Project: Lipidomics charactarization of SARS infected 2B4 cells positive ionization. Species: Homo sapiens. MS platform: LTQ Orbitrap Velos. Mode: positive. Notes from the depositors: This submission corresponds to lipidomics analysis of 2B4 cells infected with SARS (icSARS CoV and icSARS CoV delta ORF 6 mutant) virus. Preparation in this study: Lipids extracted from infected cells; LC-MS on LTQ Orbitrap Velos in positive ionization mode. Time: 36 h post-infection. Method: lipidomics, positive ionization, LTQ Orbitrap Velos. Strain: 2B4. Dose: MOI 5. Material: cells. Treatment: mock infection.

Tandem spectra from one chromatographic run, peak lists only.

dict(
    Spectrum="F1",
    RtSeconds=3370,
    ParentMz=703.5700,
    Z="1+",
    moz=[686.2121, 685.5909, 365.2539, 364.2357, 340.2525, 339.2490, 183.9988],
    intensity=[3, 19, 24, 23, 7, 7, 100]
)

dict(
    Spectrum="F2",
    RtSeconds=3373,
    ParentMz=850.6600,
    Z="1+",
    moz=[833.6187, 832.5438, 792.6318, 791.6016, 790.6285, 782.6493, 710.7176, 709.6456, 665.5872, 651.5642, 579.6169, 577.5335, 551.5078, 184.0058],
    intensity=[3, 2, 3, 13, 16, 3, 2, 100, 2, 15, 3, 11, 10, 62]
)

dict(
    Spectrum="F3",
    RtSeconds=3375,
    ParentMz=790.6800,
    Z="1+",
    moz=[772.6967, 771.7464, 747.5392, 731.5346, 649.5374, 605.5816, 185.0064, 184.0237],
    intensity=[6, 2, 2, 2, 4, 15, 12, 100]
)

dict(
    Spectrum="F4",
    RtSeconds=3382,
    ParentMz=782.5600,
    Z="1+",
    moz=[764.6408, 723.5521, 641.6237, 627.5710, 620.6339, 602.6331, 599.5602, 421.3578, 420.3482, 393.3015, 392.3102, 391.3358, 363.3129, 184.0359],
    intensity=[7, 100, 15, 3, 3, 8, 18, 3, 27, 3, 15, 5, 6, 40]
)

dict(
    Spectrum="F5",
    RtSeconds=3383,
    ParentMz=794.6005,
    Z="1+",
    moz=[776.7036, 735.5493, 653.5499, 632.6263, 614.6260, 613.6100, 611.5652, 549.5723, 526.3640, 523.4977, 434.3281, 406.2708, 184.9681, 184.0026],
    intensity=[3, 35, 60, 2, 3, 2, 2, 2, 3, 4, 6, 2, 4, 100]
)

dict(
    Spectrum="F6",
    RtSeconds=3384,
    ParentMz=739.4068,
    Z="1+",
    moz=[722.2679, 721.0446, 683.6140, 680.5410, 615.5896, 603.5462, 598.5983, 475.2695, 379.2325, 378.2523, 365.3365, 347.3192, 339.9419, 265.2570],
    intensity=[60, 5, 8, 5, 6, 14, 11, 5, 11, 12, 100, 31, 17, 6]
)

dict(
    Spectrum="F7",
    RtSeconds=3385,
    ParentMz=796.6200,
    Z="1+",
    moz=[779.6413, 778.5544, 753.4998, 737.5546, 736.5801, 655.5730, 634.6102, 616.6301, 613.5450, 523.4372, 405.3111, 392.2530, 184.9905, 183.9863],
    intensity=[3, 5, 4, 72, 7, 52, 12, 23, 4, 4, 4, 9, 4, 100]
)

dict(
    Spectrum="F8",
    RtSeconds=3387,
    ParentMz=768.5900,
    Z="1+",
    moz=[725.5430, 709.5594, 628.3383, 627.5618, 606.6801, 341.2654, 184.0349],
    intensity=[3, 15, 4, 100, 1, 1, 28]
)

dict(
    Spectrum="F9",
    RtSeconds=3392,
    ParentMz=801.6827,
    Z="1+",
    moz=[801.6942, 784.7278, 783.7886, 759.5974, 743.6611, 661.6536, 640.7228, 617.6546, 603.5726, 186.0135, 184.9879, 184.0271],
    intensity=[1, 15, 4, 6, 1, 7, 3, 1, 3, 1, 14, 100]
)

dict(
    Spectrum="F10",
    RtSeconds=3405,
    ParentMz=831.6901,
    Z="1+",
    moz=[814.6146, 813.7385, 789.6702, 788.6421, 773.5689, 772.5446, 745.5773, 705.4890, 690.7383, 669.6944, 668.7173, 646.6718, 184.9824, 184.0078],
    intensity=[2, 35, 3, 3, 8, 6, 2, 6, 3, 37, 6, 2, 5, 100]
)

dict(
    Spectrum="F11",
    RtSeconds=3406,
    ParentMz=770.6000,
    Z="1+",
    moz=[753.5875, 752.6936, 727.5172, 711.5533, 710.5260, 630.4858, 629.5669, 628.6453, 627.6207, 504.3517, 392.2925, 378.3204, 184.9708, 184.0084],
    intensity=[3, 4, 10, 43, 3, 2, 83, 6, 4, 3, 4, 2, 5, 100]
)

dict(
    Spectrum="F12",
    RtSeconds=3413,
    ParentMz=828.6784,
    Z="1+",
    moz=[810.6990, 785.6436, 769.6034, 768.5985, 687.6338, 666.6671, 648.5717, 645.7117, 643.6427, 629.5544, 628.5518, 564.4669, 184.9632, 183.9880],
    intensity=[18, 2, 3, 1, 6, 6, 2, 1, 2, 11, 1, 2, 4, 100]
)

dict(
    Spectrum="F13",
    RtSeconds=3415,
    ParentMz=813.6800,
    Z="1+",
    moz=[795.7260, 754.6395, 753.6332, 651.6938, 650.6890, 649.6832, 634.6603, 633.6707, 632.6819, 631.6898, 630.6437, 628.5807, 627.5978, 184.0287],
    intensity=[23, 6, 13, 8, 14, 4, 2, 12, 27, 11, 4, 28, 3, 100]
)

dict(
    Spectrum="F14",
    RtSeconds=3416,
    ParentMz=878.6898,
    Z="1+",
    moz=[861.9054, 860.7495, 819.6301, 761.6528, 747.6884, 742.5681, 737.6912, 695.7505, 605.5611, 592.5634, 579.5579, 577.5302, 185.1061, 184.0065],
    intensity=[1, 2, 2, 2, 2, 2, 13, 2, 4, 5, 4, 2, 2, 100]
)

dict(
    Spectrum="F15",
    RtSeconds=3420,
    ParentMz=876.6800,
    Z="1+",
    moz=[859.8630, 858.6633, 817.6913, 745.6905, 740.7073, 735.6308, 691.7758, 605.6476, 603.5634, 577.5317, 575.4629, 566.5259, 526.5272, 184.0016],
    intensity=[7, 3, 7, 3, 3, 9, 4, 3, 11, 27, 3, 2, 2, 100]
)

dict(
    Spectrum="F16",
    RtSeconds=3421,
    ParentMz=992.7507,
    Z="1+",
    moz=[975.8600, 974.7734, 965.0282, 957.4448, 907.6642, 870.8757, 857.4610, 856.6277, 830.7582, 723.1260, 669.3771, 668.6656, 663.8580, 650.6467],
    intensity=[10, 11, 4, 7, 5, 3, 4, 14, 34, 5, 3, 100, 5, 6]
)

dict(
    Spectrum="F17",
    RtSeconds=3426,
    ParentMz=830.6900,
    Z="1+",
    moz=[812.7418, 788.6899, 787.6057, 772.5700, 771.5247, 689.6168, 668.7120, 650.7259, 645.6604, 631.7009, 446.3289, 186.0589, 184.9909, 184.0088],
    intensity=[21, 4, 15, 3, 10, 13, 14, 2, 2, 3, 3, 3, 18, 100]
)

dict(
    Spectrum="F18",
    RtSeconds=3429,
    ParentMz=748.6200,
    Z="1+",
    moz=[730.5635, 607.5763, 606.6243, 605.6699, 563.6186, 510.4743, 390.2778, 385.2734, 364.2502, 186.0151, 184.9441, 184.0198],
    intensity=[5, 12, 1, 1, 1, 2, 3, 11, 28, 2, 6, 100]
)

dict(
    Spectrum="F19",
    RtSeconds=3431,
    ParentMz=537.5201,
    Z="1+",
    moz=[521.0735, 520.0433, 504.0372, 297.2166, 282.0794, 281.2197, 263.2306, 239.2576, 225.1800, 183.1293, 169.1121, 155.1060, 141.0611, 127.1583],
    intensity=[21, 86, 20, 24, 10, 100, 23, 10, 32, 8, 14, 17, 16, 9]
)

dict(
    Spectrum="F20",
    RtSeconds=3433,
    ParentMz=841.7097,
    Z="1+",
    moz=[823.7326, 783.6440, 782.6801, 781.5900, 718.7395, 717.6386, 700.7532, 656.6234, 655.5399, 339.9363, 184.0088],
    intensity=[30, 2, 3, 2, 1, 4, 2, 14, 1, 2, 100]
)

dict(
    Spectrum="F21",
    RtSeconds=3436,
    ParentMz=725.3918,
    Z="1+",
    moz=[708.4155, 707.6431, 682.5329, 669.5251, 666.5220, 627.5848, 601.6053, 365.2450, 364.2338, 362.2678, 361.2610, 351.3311, 339.9525, 333.3300],
    intensity=[46, 49, 6, 12, 44, 4, 5, 69, 88, 27, 20, 100, 18, 25]
)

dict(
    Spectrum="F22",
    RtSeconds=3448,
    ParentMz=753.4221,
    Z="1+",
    moz=[736.4269, 735.6685, 734.6295, 710.5111, 709.5563, 612.6135, 393.2927, 392.2861, 379.3517, 365.3395, 364.2271, 362.2358, 361.3061, 339.9538],
    intensity=[36, 36, 6, 7, 11, 9, 65, 77, 100, 7, 11, 18, 49, 16]
)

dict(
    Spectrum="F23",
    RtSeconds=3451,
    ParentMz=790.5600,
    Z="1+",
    moz=[772.6793, 771.7102, 747.5354, 731.5490, 649.5704, 606.2695, 605.5833, 185.9884, 185.0121, 184.0191],
    intensity=[3, 2, 3, 3, 14, 3, 100, 2, 11, 76]
)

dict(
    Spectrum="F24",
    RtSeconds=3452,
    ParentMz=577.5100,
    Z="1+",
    moz=[568.9429, 559.5480, 521.4475, 503.5152, 321.2356, 313.3055, 265.2335, 247.2254, 239.1752, 237.1756, 221.1374, 151.0661, 149.0945, 135.0503],
    intensity=[10, 13, 7, 18, 27, 7, 100, 22, 53, 12, 7, 7, 9, 7]
)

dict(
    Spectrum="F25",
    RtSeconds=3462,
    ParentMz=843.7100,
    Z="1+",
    moz=[826.6356, 825.7334, 824.7631, 785.5743, 784.6330, 783.6010, 681.7880, 658.7170, 506.2487, 505.2333, 459.2841, 186.0005, 184.9894, 184.0066],
    intensity=[3, 37, 8, 5, 5, 3, 3, 5, 5, 14, 7, 8, 27, 100]
)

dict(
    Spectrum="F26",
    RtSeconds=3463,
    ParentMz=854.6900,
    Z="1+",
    moz=[837.6310, 836.7164, 796.7319, 795.6188, 794.6810, 767.5248, 713.6689, 671.6678, 655.6024, 592.6093, 580.4232, 186.1061, 184.9970, 184.0010],
    intensity=[3, 5, 3, 7, 6, 1, 30, 2, 8, 1, 1, 1, 6, 100]
)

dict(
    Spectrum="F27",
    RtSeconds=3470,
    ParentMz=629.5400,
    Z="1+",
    moz=[612.6644, 611.6163, 555.6002, 345.2655, 343.3154, 342.3065, 341.3082, 327.2706, 289.2298, 271.2180, 267.2234, 264.2498, 203.1561, 163.1203],
    intensity=[10, 8, 3, 24, 23, 45, 100, 3, 9, 9, 5, 14, 3, 3]
)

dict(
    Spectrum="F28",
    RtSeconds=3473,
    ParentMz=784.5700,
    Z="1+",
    moz=[766.6393, 725.5501, 724.5306, 643.6299, 601.5621, 448.3492, 446.3311, 420.3339, 395.3499, 393.3316, 392.2958, 390.2682, 184.9076, 184.0184],
    intensity=[19, 41, 29, 10, 6, 26, 16, 9, 7, 22, 48, 18, 6, 100]
)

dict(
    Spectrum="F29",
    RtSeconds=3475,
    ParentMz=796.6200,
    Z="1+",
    moz=[737.5460, 655.5691, 634.6415, 633.6450, 618.6993, 617.6739, 616.6296, 615.6370, 614.6713, 523.4694, 459.2034, 265.2130, 264.2066, 183.9963],
    intensity=[68, 43, 21, 32, 7, 15, 62, 100, 19, 8, 6, 33, 44, 91]
)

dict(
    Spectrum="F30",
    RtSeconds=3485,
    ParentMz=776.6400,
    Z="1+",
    moz=[758.6065, 733.5474, 652.6980, 635.6689, 591.5771, 577.5527, 392.2665, 390.2620, 387.3547, 385.2798, 371.0382, 186.0888, 185.0077, 184.0153],
    intensity=[7, 2, 2, 7, 16, 5, 33, 9, 4, 12, 3, 2, 6, 100]
)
